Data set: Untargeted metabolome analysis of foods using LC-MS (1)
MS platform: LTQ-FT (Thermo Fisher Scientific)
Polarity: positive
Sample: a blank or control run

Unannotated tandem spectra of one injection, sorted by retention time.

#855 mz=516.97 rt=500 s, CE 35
strong (>30%): 289.22

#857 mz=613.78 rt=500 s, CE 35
strong (>30%): 293.77 316.35 415.06 471.33 570.08
medium (5-30%): 223.04 423.19

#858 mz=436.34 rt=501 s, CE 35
strong (>30%): 391.19
medium (5-30%): 166.76 260.19

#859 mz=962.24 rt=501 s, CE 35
strong (>30%): 401.37 962.50

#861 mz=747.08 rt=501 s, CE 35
strong (>30%): 686.73
medium (5-30%): 701.56 728.68

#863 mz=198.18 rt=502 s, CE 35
strong (>30%): 78.96 83.04 110.96 121.11 156.95 177.39
medium (5-30%): 95.12 95.92 97.02 107.01 113.79 124.37 125.10 138.14 142.06 169.96 180.37 189.16

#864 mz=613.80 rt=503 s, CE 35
strong (>30%): 353.22 596.79 604.47
medium (5-30%): 555.57

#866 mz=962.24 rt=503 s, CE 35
strong (>30%): 811.17

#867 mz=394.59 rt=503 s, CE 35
strong (>30%): 379.25

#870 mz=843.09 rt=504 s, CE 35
strong (>30%): 430.20 572.48 785.02

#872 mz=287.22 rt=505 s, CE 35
strong (>30%): 125.05 163.04 187.05 245.80
medium (5-30%): 175.01 199.15 248.13

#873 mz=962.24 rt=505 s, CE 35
strong (>30%): 521.14 564.95

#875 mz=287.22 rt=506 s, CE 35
strong (>30%): 198.87 225.08 230.99 269.28

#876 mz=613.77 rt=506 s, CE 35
strong (>30%): 581.02 595.41 596.05

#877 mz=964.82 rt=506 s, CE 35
strong (>30%): 686.54

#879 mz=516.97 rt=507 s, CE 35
strong (>30%): 177.06 219.08 303.35 444.25 457.81 499.53

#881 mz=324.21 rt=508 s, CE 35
strong (>30%): 268.23
weak (<5%): 212.23

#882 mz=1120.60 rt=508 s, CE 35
strong (>30%): 716.74 990.36

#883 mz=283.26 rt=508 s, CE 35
strong (>30%): 177.13 265.24
medium (5-30%): 83.02 95.20 100.92 120.91 122.98 132.90 137.15 154.98 157.05 164.69 219.07 241.25 241.90 247.31 256.27 259.80

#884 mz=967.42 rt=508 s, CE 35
strong (>30%): 483.77 918.85

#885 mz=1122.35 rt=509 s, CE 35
strong (>30%): 328.06 729.50 890.01 991.07
medium (5-30%): 616.79 990.37 1122.27

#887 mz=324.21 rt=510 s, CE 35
strong (>30%): 268.20
weak (<5%): 212.05

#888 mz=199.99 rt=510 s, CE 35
strong (>30%): 158.91
weak (<5%): 122.11 182.23

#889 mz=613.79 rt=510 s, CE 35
strong (>30%): 267.80 453.80

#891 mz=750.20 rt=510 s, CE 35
strong (>30%): 662.70

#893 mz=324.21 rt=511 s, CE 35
strong (>30%): 268.23
weak (<5%): 211.89

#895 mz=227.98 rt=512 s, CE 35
strong (>30%): 186.88
weak (<5%): 207.11

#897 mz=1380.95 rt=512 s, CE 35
strong (>30%): 405.28 730.55

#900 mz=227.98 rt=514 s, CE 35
strong (>30%): 186.87
medium (5-30%): 205.20
weak (<5%): 91.11 120.97 207.10 210.01 211.18

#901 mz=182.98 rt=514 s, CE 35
strong (>30%): 141.92
weak (<5%): 159.65 165.19
